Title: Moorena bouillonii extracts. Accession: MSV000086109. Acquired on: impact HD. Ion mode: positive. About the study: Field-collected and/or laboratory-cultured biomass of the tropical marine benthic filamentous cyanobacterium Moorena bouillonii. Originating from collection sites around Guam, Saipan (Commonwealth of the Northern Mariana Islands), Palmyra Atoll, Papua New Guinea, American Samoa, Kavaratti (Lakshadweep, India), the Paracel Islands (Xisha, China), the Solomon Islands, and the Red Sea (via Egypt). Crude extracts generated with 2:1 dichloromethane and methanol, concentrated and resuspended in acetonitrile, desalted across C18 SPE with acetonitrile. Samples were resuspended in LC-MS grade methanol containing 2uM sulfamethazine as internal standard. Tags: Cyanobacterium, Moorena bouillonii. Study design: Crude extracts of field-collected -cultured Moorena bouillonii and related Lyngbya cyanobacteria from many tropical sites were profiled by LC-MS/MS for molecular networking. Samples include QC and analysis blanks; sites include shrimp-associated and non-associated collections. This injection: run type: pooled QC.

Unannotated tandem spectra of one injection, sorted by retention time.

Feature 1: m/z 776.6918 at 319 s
m/z (Th) | Relative intensity
657.578 | 51
658.584 | 22
774.693 | 165
776.687 | 999

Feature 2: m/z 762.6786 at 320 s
m/z (Th) | Relative intensity
161.111 | 20
601.526 | 21
627.606 | 32
642.621 | 38
643.563 | 32
643.616 | 21
644.567 | 19
644.646 | 20
696.669 | 28
720.621 | 31
759.524 | 24
759.687 | 49
760.698 | 361
762.677 | 999

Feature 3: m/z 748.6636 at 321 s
m/z (Th) | Relative intensity
558.018 | 24
569.484 | 20
627.603 | 32
628.609 | 37
629.555 | 71
664.045 | 20
682.653 | 27
745.694 | 55
746.683 | 616
748.663 | 999

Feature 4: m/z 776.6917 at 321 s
m/z (Th) | Relative intensity
156.116 | 21
293.129 | 20
657.582 | 29
658.581 | 23
710.686 | 37
734.610 | 22
773.687 | 22
774.708 | 150
776.692 | 999

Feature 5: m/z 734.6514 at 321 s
m/z (Th) | Relative intensity
614.579 | 45
615.581 | 31
668.655 | 25
669.633 | 35
692.587 | 25
731.646 | 70
732.583 | 54
732.667 | 999
734.648 | 875

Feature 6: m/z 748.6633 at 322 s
m/z (Th) | Relative intensity
121.039 | 35
239.074 | 21
509.435 | 23
613.601 | 29
627.615 | 34
628.607 | 51
629.551 | 50
629.609 | 31
706.615 | 25
709.386 | 22
745.608 | 36
745.694 | 35
746.682 | 535
748.663 | 999

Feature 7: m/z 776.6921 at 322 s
m/z (Th) | Relative intensity
105.041 | 26
121.039 | 20
537.460 | 22
656.631 | 34
657.589 | 55
734.649 | 20
773.691 | 28
774.612 | 27
774.710 | 155
776.686 | 999

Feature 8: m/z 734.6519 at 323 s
m/z (Th) | Relative intensity
575.499 | 29
613.602 | 55
614.588 | 82
668.629 | 33
669.637 | 31
690.621 | 77
731.648 | 106
732.667 | 979
734.649 | 999

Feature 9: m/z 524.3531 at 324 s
m/z (Th) | Relative intensity
187.091 | 24
264.093 | 101
265.099 | 96
266.099 | 23
276.096 | 25
290.111 | 83
304.126 | 17
307.212 | 24
318.142 | 30
319.149 | 18
332.156 | 31
387.216 | 28
522.601 | 21
524.353 | 999

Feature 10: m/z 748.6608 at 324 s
m/z (Th) | Relative intensity
105.042 | 19
121.037 | 19
454.273 | 25
613.615 | 25
627.610 | 38
628.603 | 53
629.555 | 42
682.647 | 35
683.651 | 18
706.614 | 32
745.501 | 19
745.661 | 54
746.681 | 564
748.665 | 999

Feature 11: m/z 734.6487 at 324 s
m/z (Th) | Relative intensity
600.578 | 25
613.591 | 57
614.591 | 51
615.533 | 27
668.632 | 30
690.601 | 30
731.630 | 37
731.657 | 51
732.669 | 999
734.649 | 843

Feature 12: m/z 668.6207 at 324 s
m/z (Th) | Relative intensity
283.252 | 999
284.253 | 212
285.260 | 46
309.272 | 95
311.285 | 923
312.288 | 282
313.296 | 63
622.027 | 48
666.592 | 98
668.616 | 480

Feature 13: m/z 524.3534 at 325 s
m/z (Th) | Relative intensity
116.025 | 9
264.092 | 157
265.099 | 95
266.108 | 23
276.094 | 28
277.094 | 14
290.109 | 76
291.113 | 12
302.148 | 26
304.126 | 26
319.150 | 30
332.159 | 34
522.588 | 11
524.353 | 999

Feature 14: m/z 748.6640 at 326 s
m/z (Th) | Relative intensity
121.038 | 31
165.106 | 22
249.174 | 16
613.587 | 20
627.608 | 24
628.613 | 32
629.550 | 53
630.549 | 19
704.644 | 28
706.617 | 26
745.659 | 46
746.680 | 498
748.664 | 999

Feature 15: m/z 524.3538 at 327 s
m/z (Th) | Relative intensity
264.093 | 103
265.100 | 118
266.102 | 26
276.093 | 26
288.159 | 15
290.111 | 61
291.114 | 18
304.131 | 25
318.139 | 18
319.146 | 23
332.155 | 28
387.216 | 18
522.595 | 28
524.353 | 999

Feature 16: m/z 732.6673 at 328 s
m/z (Th) | Relative intensity
599.566 | 24
613.590 | 46
614.598 | 47
615.596 | 24
668.635 | 60
669.635 | 29
729.626 | 43
730.469 | 35
730.599 | 22
730.654 | 113
730.715 | 38
732.666 | 999

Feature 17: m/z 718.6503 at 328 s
m/z (Th) | Relative intensity
121.038 | 46
337.151 | 32
599.576 | 60
600.581 | 48
654.628 | 45
716.635 | 155
716.699 | 39
718.649 | 999

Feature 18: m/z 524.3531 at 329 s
m/z (Th) | Relative intensity
187.093 | 12
264.092 | 105
265.100 | 100
266.099 | 21
276.091 | 19
290.109 | 77
291.111 | 24
304.128 | 8
305.133 | 11
318.142 | 13
319.149 | 20
332.159 | 28
344.162 | 8
524.353 | 999

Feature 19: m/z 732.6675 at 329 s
m/z (Th) | Relative intensity
105.038 | 23
121.040 | 23
137.032 | 27
613.594 | 63
614.595 | 36
615.589 | 34
668.640 | 51
689.690 | 21
692.596 | 38
729.639 | 45
730.477 | 23
730.650 | 121
730.761 | 22
732.669 | 999

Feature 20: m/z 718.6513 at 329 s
m/z (Th) | Relative intensity
583.561 | 24
599.567 | 49
600.568 | 30
676.617 | 24
715.599 | 30
716.582 | 25
716.637 | 82
718.653 | 999

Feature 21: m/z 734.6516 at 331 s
m/z (Th) | Relative intensity
105.044 | 29
121.037 | 33
386.268 | 21
599.579 | 23
600.573 | 25
613.577 | 46
614.589 | 32
690.618 | 40
693.598 | 31
731.467 | 25
731.657 | 79
731.724 | 27
732.669 | 999
734.650 | 828

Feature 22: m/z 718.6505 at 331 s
m/z (Th) | Relative intensity
599.575 | 74
600.580 | 30
654.619 | 31
675.263 | 47
676.610 | 32
715.624 | 48
715.703 | 27
716.627 | 135
718.651 | 999

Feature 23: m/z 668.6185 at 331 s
m/z (Th) | Relative intensity
283.251 | 939
284.255 | 226
311.284 | 999
312.286 | 191
313.287 | 38
622.029 | 36
650.553 | 41
665.613 | 50
666.579 | 70
668.617 | 325

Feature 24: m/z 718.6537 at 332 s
m/z (Th) | Relative intensity
329.150 | 28
407.131 | 26
557.548 | 32
585.554 | 29
599.576 | 87
600.572 | 64
675.265 | 40
715.659 | 31
716.553 | 32
716.637 | 92
716.706 | 54
718.651 | 999

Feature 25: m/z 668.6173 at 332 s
m/z (Th) | Relative intensity
275.162 | 39
283.251 | 999
284.256 | 191
285.262 | 49
311.285 | 681
312.285 | 125
558.011 | 46
650.552 | 43
653.282 | 40
665.419 | 45
665.610 | 54
666.650 | 58
668.620 | 553

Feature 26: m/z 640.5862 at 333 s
m/z (Th) | Relative intensity
255.217 | 388
283.252 | 999
284.255 | 173
285.255 | 62
311.284 | 219
559.270 | 92
560.278 | 46
619.292 | 47
620.295 | 94
637.305 | 110
638.313 | 104
638.426 | 51
638.576 | 122
640.586 | 232

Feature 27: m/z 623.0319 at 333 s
m/z (Th) | Relative intensity
289.932 | 53
331.944 | 93
351.952 | 74
393.964 | 180
413.971 | 131
415.967 | 117
455.984 | 169
457.978 | 54
475.990 | 191
477.986 | 313
540.004 | 837
541.007 | 97
558.015 | 274
623.032 | 999

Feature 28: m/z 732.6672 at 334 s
m/z (Th) | Relative intensity
105.043 | 30
599.570 | 34
613.590 | 71
614.591 | 57
668.643 | 58
690.612 | 21
691.615 | 23
729.580 | 24
729.637 | 51
730.653 | 137
732.667 | 999

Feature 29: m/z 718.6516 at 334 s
m/z (Th) | Relative intensity
121.038 | 21
557.529 | 22
599.572 | 34
675.267 | 51
676.273 | 26
678.597 | 25
715.615 | 33
716.589 | 31
716.635 | 118
718.653 | 999

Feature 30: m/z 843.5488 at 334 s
m/z (Th) | Relative intensity
477.262 | 31
503.242 | 387
504.243 | 160
505.250 | 38
521.251 | 119
522.256 | 37
564.237 | 45
565.242 | 999
566.246 | 375
567.249 | 63
840.643 | 41
840.714 | 71
841.644 | 30
843.541 | 122

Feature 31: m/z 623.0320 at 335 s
m/z (Th) | Relative intensity
289.932 | 53
331.944 | 102
351.952 | 75
393.964 | 196
413.971 | 125
415.967 | 123
455.984 | 157
457.978 | 55
475.990 | 202
477.986 | 323
540.004 | 878
541.006 | 110
558.015 | 298
623.032 | 999

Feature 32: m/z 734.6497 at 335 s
m/z (Th) | Relative intensity
105.041 | 22
599.583 | 21
600.575 | 25
613.593 | 33
614.596 | 36
615.593 | 21
690.622 | 38
692.606 | 34
694.607 | 21
731.605 | 37
731.647 | 75
732.548 | 20
732.665 | 999
734.653 | 804

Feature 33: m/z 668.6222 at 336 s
m/z (Th) | Relative intensity
163.050 | 40
177.067 | 45
283.252 | 956
284.257 | 225
309.274 | 65
311.284 | 999
312.287 | 246
544.513 | 53
548.515 | 37
622.030 | 45
666.601 | 95
668.620 | 396

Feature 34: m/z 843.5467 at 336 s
m/z (Th) | Relative intensity
147.090 | 27
503.241 | 399
504.245 | 169
505.246 | 67
521.254 | 105
522.255 | 43
565.243 | 999
566.248 | 367
567.249 | 93
840.685 | 56
841.722 | 32
843.548 | 112

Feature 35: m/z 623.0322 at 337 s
m/z (Th) | Relative intensity
289.931 | 44
331.944 | 90
351.953 | 63
393.964 | 161
413.971 | 90
415.968 | 102
455.983 | 143
457.979 | 48
475.990 | 161
477.986 | 290
540.005 | 773
541.007 | 94
558.015 | 262
623.032 | 999

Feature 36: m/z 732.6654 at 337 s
m/z (Th) | Relative intensity
105.040 | 25
599.572 | 26
613.596 | 40
614.581 | 32
668.639 | 32
669.640 | 23
690.618 | 41
691.624 | 23
692.601 | 33
729.635 | 36
730.648 | 140
732.666 | 999

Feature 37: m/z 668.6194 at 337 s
m/z (Th) | Relative intensity
109.071 | 56
114.065 | 32
156.114 | 32
283.251 | 835
284.254 | 211
311.284 | 999
312.288 | 190
313.296 | 32
666.608 | 62
668.618 | 382

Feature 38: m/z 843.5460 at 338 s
m/z (Th) | Relative intensity
503.244 | 403
504.247 | 114
521.249 | 82
522.255 | 40
564.238 | 35
565.244 | 999
566.250 | 285
567.248 | 51
840.672 | 34
840.732 | 32
841.695 | 44
843.546 | 143

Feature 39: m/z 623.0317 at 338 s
m/z (Th) | Relative intensity
289.932 | 62
331.944 | 115
351.951 | 87
393.964 | 238
413.972 | 149
415.967 | 143
455.983 | 188
457.978 | 65
475.990 | 234
477.985 | 363
540.004 | 949
541.007 | 113
558.015 | 306
623.032 | 999

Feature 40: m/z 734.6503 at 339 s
m/z (Th) | Relative intensity
209.059 | 29
557.533 | 25
599.572 | 47
613.591 | 42
614.587 | 42
690.629 | 25
731.484 | 24
731.648 | 55
732.668 | 999
734.651 | 924

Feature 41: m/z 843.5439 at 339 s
m/z (Th) | Relative intensity
491.219 | 26
503.242 | 344
504.246 | 148
521.249 | 58
564.233 | 25
565.244 | 999
566.244 | 357
567.247 | 64
839.710 | 31
840.688 | 39
840.760 | 28
841.718 | 56
843.544 | 131

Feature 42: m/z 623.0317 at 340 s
m/z (Th) | Relative intensity
289.932 | 61
331.945 | 115
351.951 | 75
393.964 | 196
413.971 | 132
415.967 | 123
455.984 | 181
457.980 | 58
475.990 | 194
477.986 | 347
540.004 | 855
541.007 | 94
558.015 | 294
623.031 | 999

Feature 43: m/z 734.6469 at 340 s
m/z (Th) | Relative intensity
599.570 | 30
613.588 | 69
614.586 | 53
668.620 | 34
669.627 | 22
692.602 | 22
693.597 | 20
731.495 | 26
731.649 | 49
732.544 | 22
732.668 | 999
734.652 | 929

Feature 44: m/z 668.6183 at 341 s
m/z (Th) | Relative intensity
105.043 | 44
283.252 | 999
284.253 | 149
311.284 | 946
312.288 | 266
622.033 | 60
651.546 | 40
665.615 | 41
666.600 | 102
668.614 | 464

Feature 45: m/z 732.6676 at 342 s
m/z (Th) | Relative intensity
106.048 | 20
573.484 | 20
613.589 | 59
614.593 | 54
615.589 | 29
668.630 | 21
669.634 | 24
690.620 | 21
692.591 | 27
729.642 | 49
729.722 | 31
730.647 | 147
730.722 | 38
732.667 | 999

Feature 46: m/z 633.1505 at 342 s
m/z (Th) | Relative intensity
223.046 | 93
224.049 | 61
285.000 | 52
286.993 | 74
299.051 | 76
301.051 | 60
355.066 | 107
356.065 | 100
357.059 | 146
358.061 | 54
361.015 | 101
630.593 | 54
631.608 | 58
633.150 | 999

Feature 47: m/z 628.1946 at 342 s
m/z (Th) | Relative intensity
223.047 | 492
225.027 | 223
266.985 | 120
281.038 | 121
283.251 | 179
285.000 | 237
299.049 | 392
355.061 | 999
356.061 | 363
357.057 | 146
359.022 | 219
371.093 | 168
429.082 | 135
625.036 | 280

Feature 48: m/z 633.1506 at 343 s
m/z (Th) | Relative intensity
223.048 | 101
224.048 | 39
225.031 | 56
284.992 | 58
286.993 | 56
299.052 | 105
300.049 | 79
301.052 | 61
355.061 | 89
356.063 | 87
357.059 | 234
358.063 | 64
431.077 | 46
633.150 | 999

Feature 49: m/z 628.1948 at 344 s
m/z (Th) | Relative intensity
223.048 | 511
225.028 | 178
266.984 | 140
281.039 | 143
284.998 | 412
285.997 | 101
299.050 | 512
300.050 | 141
355.061 | 999
356.063 | 338
357.060 | 185
359.020 | 200
371.092 | 144
625.034 | 209

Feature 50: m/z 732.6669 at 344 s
m/z (Th) | Relative intensity
123.018 | 20
571.541 | 25
599.576 | 16
613.589 | 49
614.583 | 34
615.598 | 33
668.638 | 22
690.617 | 19
691.627 | 19
693.613 | 22
729.645 | 44
730.375 | 22
730.650 | 121
732.668 | 999

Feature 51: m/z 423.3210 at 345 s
m/z (Th) | Relative intensity
81.038 | 170
95.055 | 167
107.058 | 71
114.100 | 157
121.075 | 95
135.091 | 116
139.051 | 71
149.074 | 93
149.109 | 312
165.070 | 999
166.075 | 75
177.071 | 75
205.105 | 132
280.119 | 85

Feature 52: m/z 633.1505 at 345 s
m/z (Th) | Relative intensity
223.048 | 93
225.025 | 64
284.998 | 71
286.001 | 43
299.051 | 80
300.051 | 95
301.046 | 80
355.064 | 82
356.061 | 99
357.064 | 184
359.018 | 43
361.021 | 46
373.092 | 52
633.147 | 999

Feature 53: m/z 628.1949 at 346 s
m/z (Th) | Relative intensity
73.014 | 162
223.047 | 404
225.028 | 238
283.255 | 165
284.996 | 376
286.001 | 181
299.053 | 383
355.062 | 999
356.064 | 320
357.063 | 160
359.021 | 299
371.095 | 228
625.037 | 294
625.552 | 141

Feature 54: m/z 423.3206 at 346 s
m/z (Th) | Relative intensity
81.038 | 121
93.039 | 110
95.056 | 170
109.073 | 80
114.101 | 125
135.094 | 79
147.094 | 100
149.109 | 186
165.069 | 999
191.089 | 94
203.088 | 81
205.106 | 118
280.117 | 109
352.215 | 90

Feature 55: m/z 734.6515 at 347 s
m/z (Th) | Relative intensity
121.037 | 25
599.579 | 26
613.591 | 49
614.596 | 64
615.590 | 26
668.635 | 34
690.620 | 35
692.600 | 21
731.597 | 21
731.657 | 52
732.553 | 21
732.667 | 999
734.652 | 929

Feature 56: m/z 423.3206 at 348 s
m/z (Th) | Relative intensity
81.038 | 158
95.056 | 151
109.074 | 87
114.101 | 126
121.074 | 105
149.073 | 72
149.110 | 137
163.127 | 111
165.070 | 999
167.047 | 215
191.087 | 87
203.088 | 85
205.104 | 177
231.123 | 107

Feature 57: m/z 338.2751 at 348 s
m/z (Th) | Relative intensity
95.058 | 8
106.036 | 5
133.063 | 6
134.072 | 229
135.072 | 10
256.249 | 55
266.175 | 21
267.184 | 58
268.191 | 13
299.180 | 8
338.275 | 999

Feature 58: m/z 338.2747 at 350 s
m/z (Th) | Relative intensity
95.055 | 8
134.072 | 299
135.076 | 26
226.142 | 8
256.250 | 32
257.254 | 7
266.177 | 28
267.185 | 58
268.190 | 12
282.207 | 7
338.275 | 999

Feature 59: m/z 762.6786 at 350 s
m/z (Th) | Relative intensity
187.016 | 15
448.285 | 16
600.558 | 14
627.613 | 34
641.622 | 16
642.627 | 29
643.567 | 39
696.664 | 23
718.641 | 15
759.531 | 23
759.679 | 34
760.551 | 15
760.697 | 415
762.679 | 999

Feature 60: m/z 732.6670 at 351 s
m/z (Th) | Relative intensity
447.276 | 20
599.579 | 25
613.594 | 53
614.585 | 66
615.594 | 26
668.632 | 23
669.642 | 21
690.623 | 32
692.603 | 28
729.637 | 35
729.675 | 38
730.650 | 200
730.730 | 60
732.669 | 999

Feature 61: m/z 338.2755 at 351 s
m/z (Th) | Relative intensity
106.037 | 8
134.072 | 314
135.075 | 27
266.176 | 43
267.184 | 51
268.188 | 14
338.275 | 999

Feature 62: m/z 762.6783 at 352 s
m/z (Th) | Relative intensity
156.113 | 14
602.521 | 12
627.612 | 13
641.638 | 13
642.626 | 45
643.567 | 38
696.666 | 12
720.650 | 14
759.531 | 19
759.689 | 35
759.763 | 25
760.527 | 16
760.697 | 432
762.678 | 999

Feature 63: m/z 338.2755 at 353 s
m/z (Th) | Relative intensity
83.053 | 17
93.040 | 12
95.055 | 11
97.071 | 14
111.053 | 10
121.074 | 11
125.069 | 10
134.072 | 266
135.077 | 18
149.109 | 9
266.176 | 38
267.184 | 49
268.187 | 9
338.275 | 999

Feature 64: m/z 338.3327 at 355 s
m/z (Th) | Relative intensity
83.054 | 91
93.040 | 55
95.056 | 55
97.072 | 116
100.047 | 59
109.073 | 63
121.075 | 84
134.071 | 999
135.075 | 142
135.091 | 110
149.109 | 88
266.177 | 136
267.185 | 214
338.334 | 79

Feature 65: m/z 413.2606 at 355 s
m/z (Th) | Relative intensity
105.042 | 18
119.060 | 18
170.984 | 131
171.986 | 17
188.997 | 321
190.001 | 29
301.130 | 702
302.135 | 103
319.142 | 19
413.261 | 999

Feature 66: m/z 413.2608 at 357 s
m/z (Th) | Relative intensity
170.984 | 90
171.988 | 12
188.996 | 196
190.002 | 17
301.129 | 576
302.134 | 97
303.141 | 16
319.142 | 18
413.260 | 999

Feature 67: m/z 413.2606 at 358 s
m/z (Th) | Relative intensity
105.042 | 13
170.984 | 89
188.996 | 236
190.000 | 33
301.130 | 604
302.132 | 106
303.135 | 19
413.260 | 999

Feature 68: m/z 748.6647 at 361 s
m/z (Th) | Relative intensity
413.260 | 113
613.586 | 17
627.616 | 22
628.604 | 56
629.552 | 38
629.615 | 20
630.552 | 22
682.649 | 24
706.616 | 27
709.383 | 24
745.500 | 23
745.675 | 42
746.682 | 701
748.665 | 999

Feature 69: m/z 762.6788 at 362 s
m/z (Th) | Relative intensity
121.038 | 15
627.603 | 19
641.615 | 19
642.620 | 44
643.573 | 38
643.617 | 15
644.570 | 24
696.668 | 16
721.627 | 24
759.527 | 41
759.628 | 17
759.684 | 64
760.698 | 433
762.679 | 999

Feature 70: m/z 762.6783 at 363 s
m/z (Th) | Relative intensity
121.039 | 46
601.512 | 18
627.612 | 17
641.618 | 24
642.624 | 56
643.561 | 28
643.632 | 22
644.561 | 18
720.641 | 27
759.518 | 30
759.679 | 42
760.530 | 22
760.697 | 509
762.678 | 999

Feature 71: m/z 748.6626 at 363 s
m/z (Th) | Relative intensity
105.042 | 27
627.605 | 44
628.610 | 70
629.548 | 57
629.606 | 33
630.555 | 33
682.654 | 25
706.648 | 19
709.381 | 40
710.381 | 24
711.385 | 21
745.673 | 48
746.681 | 778
748.665 | 999

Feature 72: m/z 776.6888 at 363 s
m/z (Th) | Relative intensity
105.043 | 12
121.038 | 22
615.537 | 18
641.622 | 20
655.634 | 30
656.637 | 43
657.573 | 24
658.589 | 12
736.645 | 13
773.551 | 12
773.687 | 39
773.718 | 39
774.712 | 240
776.692 | 999

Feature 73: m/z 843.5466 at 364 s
m/z (Th) | Relative intensity
491.199 | 20
503.242 | 475
504.248 | 212
505.254 | 32
521.252 | 126
522.257 | 29
564.243 | 30
565.244 | 999
566.247 | 404
567.247 | 73
840.692 | 27
841.714 | 36
843.546 | 160

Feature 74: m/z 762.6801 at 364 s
m/z (Th) | Relative intensity
562.296 | 15
627.612 | 28
641.623 | 21
642.621 | 30
643.575 | 24
643.614 | 23
696.672 | 36
720.619 | 22
758.693 | 21
759.530 | 38
759.688 | 48
760.518 | 27
760.697 | 553
762.678 | 999

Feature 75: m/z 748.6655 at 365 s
m/z (Th) | Relative intensity
587.507 | 22
613.591 | 25
627.612 | 36
628.602 | 38
629.547 | 27
629.615 | 19
630.548 | 29
706.611 | 24
709.376 | 22
745.677 | 43
746.682 | 819
748.664 | 999

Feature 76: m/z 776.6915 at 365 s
m/z (Th) | Relative intensity
105.041 | 23
615.518 | 13
641.630 | 12
656.631 | 30
657.584 | 42
658.585 | 15
734.648 | 18
773.568 | 12
773.632 | 20
773.700 | 38
774.714 | 232
776.690 | 999

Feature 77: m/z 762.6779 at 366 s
m/z (Th) | Relative intensity
105.041 | 15
601.533 | 12
627.606 | 24
641.620 | 19
642.625 | 45
643.558 | 31
644.564 | 12
720.625 | 15
759.527 | 33
759.683 | 54
760.529 | 29
760.603 | 25
760.698 | 521
762.679 | 999

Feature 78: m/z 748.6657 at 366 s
m/z (Th) | Relative intensity
587.499 | 19
627.611 | 37
628.596 | 24
629.556 | 43
630.549 | 18
704.637 | 17
706.620 | 21
709.382 | 45
711.379 | 17
745.683 | 54
746.514 | 24
746.554 | 18
746.683 | 751
748.665 | 999

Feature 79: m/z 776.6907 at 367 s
m/z (Th) | Relative intensity
616.531 | 13
642.623 | 13
656.631 | 26
657.581 | 65
657.643 | 27
658.584 | 20
710.675 | 13
734.625 | 16
773.539 | 15
773.620 | 14
773.699 | 23
774.578 | 20
774.713 | 264
776.688 | 999

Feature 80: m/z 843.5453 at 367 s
m/z (Th) | Relative intensity
503.240 | 474
504.243 | 176
521.248 | 71
522.253 | 42
564.237 | 38
565.243 | 999
566.245 | 346
567.249 | 65
840.674 | 29
843.544 | 103

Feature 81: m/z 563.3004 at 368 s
m/z (Th) | Relative intensity
171.013 | 36
432.294 | 19
433.204 | 18
435.246 | 30
447.215 | 39
461.228 | 29
534.250 | 19
535.272 | 68
535.301 | 89
536.263 | 23
536.304 | 34
537.291 | 16
561.281 | 28
563.300 | 999

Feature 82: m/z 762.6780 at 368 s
m/z (Th) | Relative intensity
627.607 | 19
641.625 | 22
642.625 | 48
643.573 | 23
644.566 | 19
696.670 | 15
697.671 | 13
720.595 | 19
759.522 | 33
759.686 | 39
759.756 | 12
760.547 | 16
760.700 | 496
762.679 | 999

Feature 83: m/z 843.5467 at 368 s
m/z (Th) | Relative intensity
503.242 | 440
504.246 | 128
505.251 | 21
521.251 | 57
522.258 | 22
565.243 | 999
566.246 | 323
567.248 | 94
840.686 | 30
840.719 | 35
843.548 | 145

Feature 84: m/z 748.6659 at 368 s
m/z (Th) | Relative intensity
587.503 | 34
613.608 | 27
627.610 | 41
628.599 | 51
629.551 | 69
629.611 | 23
630.550 | 25
704.635 | 24
709.378 | 52
710.390 | 38
745.502 | 24
745.679 | 27
746.683 | 763
748.664 | 999

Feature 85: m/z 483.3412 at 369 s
m/z (Th) | Relative intensity
69.036 | 41
80.915 | 78
95.055 | 53
105.042 | 99
149.110 | 60
193.066 | 47
228.215 | 42
351.170 | 52
367.349 | 44
423.316 | 999
424.323 | 270
480.542 | 41
481.266 | 63
483.340 | 296

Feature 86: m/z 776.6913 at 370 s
m/z (Th) | Relative intensity
122.071 | 17
597.517 | 12
615.530 | 18
655.638 | 16
656.640 | 29
657.584 | 35
657.641 | 16
710.673 | 16
734.613 | 14
734.654 | 11
773.608 | 26
773.698 | 33
774.711 | 223
776.691 | 999

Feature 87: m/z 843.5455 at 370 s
m/z (Th) | Relative intensity
503.243 | 356
504.242 | 142
505.251 | 22
521.250 | 74
522.249 | 20
565.243 | 999
566.247 | 316
567.254 | 67
840.695 | 26
843.545 | 121

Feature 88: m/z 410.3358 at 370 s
m/z (Th) | Relative intensity
186.073 | 110
296.192 | 63
298.206 | 999
299.209 | 220
408.317 | 52
410.334 | 211

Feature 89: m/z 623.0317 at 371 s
m/z (Th) | Relative intensity
289.931 | 59
331.944 | 95
351.952 | 66
393.964 | 185
413.971 | 116
415.967 | 115
455.983 | 160
457.978 | 57
475.990 | 181
477.985 | 324
540.005 | 816
541.008 | 103
558.015 | 272
623.031 | 999

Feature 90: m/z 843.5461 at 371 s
m/z (Th) | Relative intensity
491.202 | 22
503.241 | 469
504.247 | 183
505.250 | 36
521.253 | 96
522.258 | 41
565.244 | 999
566.247 | 395
567.252 | 56
840.723 | 44
841.709 | 32
843.548 | 149

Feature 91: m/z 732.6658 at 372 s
m/z (Th) | Relative intensity
121.039 | 21
563.303 | 25
565.366 | 36
613.591 | 55
614.589 | 37
615.590 | 17
642.622 | 17
668.644 | 17
691.626 | 14
693.607 | 14
729.630 | 17
730.653 | 105
730.716 | 61
732.668 | 999
